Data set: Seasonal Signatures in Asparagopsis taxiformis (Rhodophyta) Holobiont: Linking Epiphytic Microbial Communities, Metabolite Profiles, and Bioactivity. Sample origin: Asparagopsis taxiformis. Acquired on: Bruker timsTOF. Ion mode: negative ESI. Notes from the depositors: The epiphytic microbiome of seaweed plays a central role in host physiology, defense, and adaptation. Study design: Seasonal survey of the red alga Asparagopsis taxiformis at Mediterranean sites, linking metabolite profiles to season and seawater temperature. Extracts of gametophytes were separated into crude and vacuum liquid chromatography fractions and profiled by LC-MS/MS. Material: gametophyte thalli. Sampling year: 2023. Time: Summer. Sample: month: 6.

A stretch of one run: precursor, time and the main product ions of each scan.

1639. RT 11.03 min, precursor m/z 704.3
peak_mz	Height
113.1	77
312.3	670
313.3	189
641.6	182
642.6	1000
643.6	465
644.6	212

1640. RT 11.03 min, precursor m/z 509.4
peak_mz	Height
305.2	790
306.3	930
509.3	1000

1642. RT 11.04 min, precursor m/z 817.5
peak_mz	Height
126.9	365
249.2	1000
251.2	363
255.2	340
281.2	315
301.2	544
303.2	882
304.2	162
771.5	133
817.5	154

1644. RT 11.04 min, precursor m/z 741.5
peak_mz	Height
126.9	172
227.2	742
235.1	114
249.2	1000
250.2	141
301.2	101
463.3	326
677.5	124
695.5	111
696.7	99

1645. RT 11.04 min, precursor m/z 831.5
peak_mz	Height
249.2	938
250.2	125
251.2	303
253.1	144
301.2	662
302.2	179
303.2	1000
304.2	219
539.3	142
785.7	255

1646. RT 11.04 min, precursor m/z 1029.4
peak_mz	Height
126.9	1000
1029.4	40

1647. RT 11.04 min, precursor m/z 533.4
peak_mz	Height
126.9	30
219.1	38
457.4	21
473.4	1000
474.4	405
475.4	51
533.4	102

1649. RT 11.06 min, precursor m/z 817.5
peak_mz	Height
126.9	258
249.2	1000
251.2	317
255.2	621
281.2	444
301.2	630
302.2	184
303.2	989
539.3	162
817.5	209

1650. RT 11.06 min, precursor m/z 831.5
peak_mz	Height
249.2	621
250.2	127
251.2	384
301.2	485
303.2	1000
304.2	172
539.3	140
771.5	125
785.7	385
786.7	173

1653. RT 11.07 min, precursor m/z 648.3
peak_mz	Height
126.9	1000
587.5	886

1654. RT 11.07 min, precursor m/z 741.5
peak_mz	Height
126.9	149
227.2	1000
228.2	166
249.2	703
250.2	189
463.3	162
463.3	351
677.5	169

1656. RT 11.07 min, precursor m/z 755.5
peak_mz	Height
113.0	163
126.9	130
227.2	1000
235.1	177
249.2	897
250.2	212
255.2	107
281.3	226
463.3	349
755.5	158

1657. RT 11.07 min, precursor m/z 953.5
peak_mz	Height
126.9	1000

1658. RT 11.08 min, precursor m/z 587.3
peak_mz	Height
113.0	729
533.3	1000
534.4	675

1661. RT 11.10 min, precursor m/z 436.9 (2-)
peak_mz	Height
339.3	1000

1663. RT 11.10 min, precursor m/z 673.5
peak_mz	Height
255.2	234
282.3	365
283.3	437
593.3	254
611.3	198
612.3	279
673.5	1000

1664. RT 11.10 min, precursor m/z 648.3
peak_mz	Height
312.3	1000

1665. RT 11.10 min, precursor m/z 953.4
peak_mz	Height
126.9	1000
311.3	29
312.3	46

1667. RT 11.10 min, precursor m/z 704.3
peak_mz	Height
312.3	736
641.6	151
642.6	1000
643.6	280
644.6	179
645.5	87
657.6	122

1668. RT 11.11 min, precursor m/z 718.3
peak_mz	Height
312.3	1000
313.3	222
314.3	37
578.3	25

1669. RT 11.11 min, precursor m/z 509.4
peak_mz	Height
433.3	712
509.2	1000

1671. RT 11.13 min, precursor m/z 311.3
peak_mz	Height
264.3	22
311.3	1000

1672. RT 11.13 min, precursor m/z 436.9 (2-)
peak_mz	Height
339.3	611
340.3	625
436.9	1000

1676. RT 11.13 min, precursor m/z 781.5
peak_mz	Height
235.1	89
249.2	951
250.2	196
251.2	217
253.2	1000
254.2	168
485.3	90
489.3	232
490.3	111
721.5	113

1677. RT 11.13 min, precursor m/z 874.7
peak_mz	Height
114.0	235
126.9	648
255.2	284
874.7	1000

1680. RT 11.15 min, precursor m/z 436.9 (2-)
peak_mz	Height
436.9	1000
698.0	584
830.7	738

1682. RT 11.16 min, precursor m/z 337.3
peak_mz	Height
337.3	1000

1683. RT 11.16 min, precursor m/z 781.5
peak_mz	Height
126.9	124
249.2	1000
250.2	198
251.2	71
253.2	905
254.2	292
489.3	304
490.3	117
721.5	103
722.5	121

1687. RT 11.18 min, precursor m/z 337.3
peak_mz	Height
337.3	1000

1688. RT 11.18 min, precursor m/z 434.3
peak_mz	Height
337.3	1000

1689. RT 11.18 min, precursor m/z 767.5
peak_mz	Height
126.9	1000
216.8	84
249.2	662
250.2	126
251.2	92
253.2	763
254.2	225
489.3	275
701.5	99
707.6	103

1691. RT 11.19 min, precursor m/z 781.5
peak_mz	Height
126.9	337
235.1	116
249.2	1000
250.2	147
251.2	157
253.2	632
254.2	126
485.3	83
489.3	344
490.3	108

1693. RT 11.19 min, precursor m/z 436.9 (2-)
peak_mz	Height
139.0	688
312.3	1000
372.7	562
391.4	812
436.9	760

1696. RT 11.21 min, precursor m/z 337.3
peak_mz	Height
337.3	1000

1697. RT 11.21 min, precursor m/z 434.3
peak_mz	Height
312.3	419
337.3	1000
338.3	570
339.3	613

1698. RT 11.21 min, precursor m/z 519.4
peak_mz	Height
457.4	72
473.4	1000
474.4	218
475.4	93

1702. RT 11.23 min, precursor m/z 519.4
peak_mz	Height
387.3	49
473.4	1000
474.4	453
475.4	49

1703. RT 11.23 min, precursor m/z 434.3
peak_mz	Height
312.3	981
337.3	1000

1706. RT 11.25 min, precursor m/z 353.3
peak_mz	Height
255.2	277
353.3	1000

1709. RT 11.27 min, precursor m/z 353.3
peak_mz	Height
307.2	109
353.3	1000

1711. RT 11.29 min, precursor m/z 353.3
peak_mz	Height
255.2	63
353.3	44
353.3	1000

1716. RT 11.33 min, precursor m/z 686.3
peak_mz	Height
126.9	490
255.2	195
312.3	321
353.3	316
354.4	200
516.6	205
641.6	1000
642.6	200

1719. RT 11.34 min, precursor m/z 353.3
peak_mz	Height
353.3	1000

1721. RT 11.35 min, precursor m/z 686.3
peak_mz	Height
126.9	600
312.3	568
354.3	432
641.6	1000
642.6	205

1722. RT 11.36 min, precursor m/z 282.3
peak_mz	Height
281.2	1000

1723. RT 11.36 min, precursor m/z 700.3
peak_mz	Height
312.3	252
476.3	91
477.3	102
496.3	91
641.6	1000
642.6	232
643.6	102
652.1	100

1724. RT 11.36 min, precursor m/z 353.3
peak_mz	Height
353.3	1000

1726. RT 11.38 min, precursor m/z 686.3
peak_mz	Height
312.3	309
516.3	241
641.6	1000
642.6	218

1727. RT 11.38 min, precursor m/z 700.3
peak_mz	Height
312.3	721
313.3	125
476.3	101
641.6	1000
642.6	292

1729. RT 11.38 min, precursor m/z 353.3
peak_mz	Height
353.3	1000

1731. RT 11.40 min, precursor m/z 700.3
peak_mz	Height
217.0	258
312.3	933
313.3	242
456.3	342
476.3	550
508.5	183
516.3	254
641.6	1000
642.6	350

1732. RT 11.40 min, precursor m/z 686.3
peak_mz	Height
312.3	1000
313.3	346
353.3	323
516.3	480
535.3	417
641.6	866
641.6	866
642.6	402

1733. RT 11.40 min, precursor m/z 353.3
peak_mz	Height
328.6	30
353.3	1000

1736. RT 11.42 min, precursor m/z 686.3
peak_mz	Height
312.3	345
354.3	173
426.3	209
641.6	1000
642.6	157

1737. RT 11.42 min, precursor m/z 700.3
peak_mz	Height
312.3	829
313.3	247
314.3	152
514.9	194
516.3	308
517.3	145
641.6	1000
642.6	517

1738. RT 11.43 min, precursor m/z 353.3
peak_mz	Height
353.3	1000

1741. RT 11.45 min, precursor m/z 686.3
peak_mz	Height
312.3	1000
456.3	325
641.6	732

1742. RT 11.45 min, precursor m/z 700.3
peak_mz	Height
312.3	1000
313.3	354
456.3	165
476.3	333
477.3	214
516.3	321
641.6	749
642.6	181

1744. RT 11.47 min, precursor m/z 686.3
peak_mz	Height
312.3	1000
353.4	488
641.6	779

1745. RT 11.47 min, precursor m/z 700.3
peak_mz	Height
305.0	157
312.3	1000
313.3	539
456.3	154
477.3	141
496.3	124
516.3	212
641.6	598
642.6	301

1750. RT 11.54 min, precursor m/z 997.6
peak_mz	Height
113.0	92
126.9	97
179.1	92
255.2	136
301.2	189
635.4	87
681.3	152
937.6	1000
938.6	667
939.6	126

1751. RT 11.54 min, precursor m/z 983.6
peak_mz	Height
126.9	352
301.2	746
397.1	319
397.1	380
635.4	278
681.4	236
682.4	259
937.6	1000
938.6	907
983.6	815

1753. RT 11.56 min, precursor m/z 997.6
peak_mz	Height
301.2	163
379.1	87
397.1	167
635.4	132
681.4	161
699.4	87
937.6	1000
938.6	390
939.6	133
997.6	138

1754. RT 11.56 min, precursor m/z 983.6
peak_mz	Height
126.9	167
301.2	374
397.1	180
439.2	143
635.3	143
635.4	146
681.4	146
937.6	1000
938.6	353
983.6	469

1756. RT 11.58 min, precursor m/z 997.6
peak_mz	Height
255.2	120
301.2	229
302.2	80
397.1	125
635.4	140
699.3	80
699.4	112
937.6	1000
938.6	578
939.6	191

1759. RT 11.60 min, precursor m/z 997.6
peak_mz	Height
126.9	87
301.2	165
397.1	116
635.4	65
653.4	94
681.3	69
937.6	1000
938.6	518
939.6	211
997.6	61

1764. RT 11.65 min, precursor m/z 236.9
peak_mz	Height
218.9	1000
236.9	860

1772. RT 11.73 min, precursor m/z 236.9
peak_mz	Height
216.9	1000

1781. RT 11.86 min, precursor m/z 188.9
peak_mz	Height
126.9	1000

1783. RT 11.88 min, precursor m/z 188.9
peak_mz	Height
126.9	1000
188.9	51

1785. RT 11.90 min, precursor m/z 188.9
peak_mz	Height
126.9	1000

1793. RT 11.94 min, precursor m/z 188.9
peak_mz	Height
126.9	1000

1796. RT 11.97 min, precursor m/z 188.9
peak_mz	Height
126.9	1000

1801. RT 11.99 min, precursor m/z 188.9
peak_mz	Height
126.9	1000
188.9	72

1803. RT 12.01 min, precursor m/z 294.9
peak_mz	Height
188.9	1000
189.9	109
206.9	216

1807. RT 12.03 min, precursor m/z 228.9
peak_mz	Height
123.0	428
188.9	1000
207.0	249

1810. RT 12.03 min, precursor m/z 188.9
peak_mz	Height
126.9	1000

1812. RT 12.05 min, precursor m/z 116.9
peak_mz	Height
100.9	1000
116.9	917

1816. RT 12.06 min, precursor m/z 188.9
peak_mz	Height
126.9	1000
188.9	200

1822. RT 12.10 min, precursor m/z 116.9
peak_mz	Height
116.9	1000

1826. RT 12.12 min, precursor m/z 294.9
peak_mz	Height
188.9	1000
207.0	262

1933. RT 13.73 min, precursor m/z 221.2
peak_mz	Height
156.9	786
221.2	1000

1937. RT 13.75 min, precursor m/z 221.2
peak_mz	Height
156.9	1000
221.2	875

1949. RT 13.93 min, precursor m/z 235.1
peak_mz	Height
177.1	1000
207.1	860
217.1	649

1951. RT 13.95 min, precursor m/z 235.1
peak_mz	Height
177.1	540
218.1	380
220.1	480
235.1	1000

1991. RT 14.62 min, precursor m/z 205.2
peak_mz	Height
205.2	1000

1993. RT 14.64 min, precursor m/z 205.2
peak_mz	Height
189.1	67
205.2	1000

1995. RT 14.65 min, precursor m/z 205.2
peak_mz	Height
189.1	95
205.2	1000

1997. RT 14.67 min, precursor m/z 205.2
peak_mz	Height
189.1	54
205.2	1000

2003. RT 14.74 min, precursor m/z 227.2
peak_mz	Height
188.9	1000
227.2	671

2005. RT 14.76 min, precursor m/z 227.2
peak_mz	Height
227.2	1000

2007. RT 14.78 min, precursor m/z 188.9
peak_mz	Height
126.9	1000
188.9	109

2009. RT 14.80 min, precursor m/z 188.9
peak_mz	Height
126.9	1000

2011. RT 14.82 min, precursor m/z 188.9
peak_mz	Height
126.9	1000

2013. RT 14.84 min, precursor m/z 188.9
peak_mz	Height
126.9	1000

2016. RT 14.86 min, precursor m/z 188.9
peak_mz	Height
126.9	1000

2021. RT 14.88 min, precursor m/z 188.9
peak_mz	Height
126.9	1000
188.9	128

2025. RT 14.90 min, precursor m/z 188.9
peak_mz	Height
126.9	1000

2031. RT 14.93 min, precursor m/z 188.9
peak_mz	Height
126.9	1000

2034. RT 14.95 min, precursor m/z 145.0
peak_mz	Height
145.0	1000

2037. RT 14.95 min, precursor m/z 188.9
peak_mz	Height
126.9	1000
188.9	165

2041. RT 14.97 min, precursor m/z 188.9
peak_mz	Height
126.9	1000
188.9	93
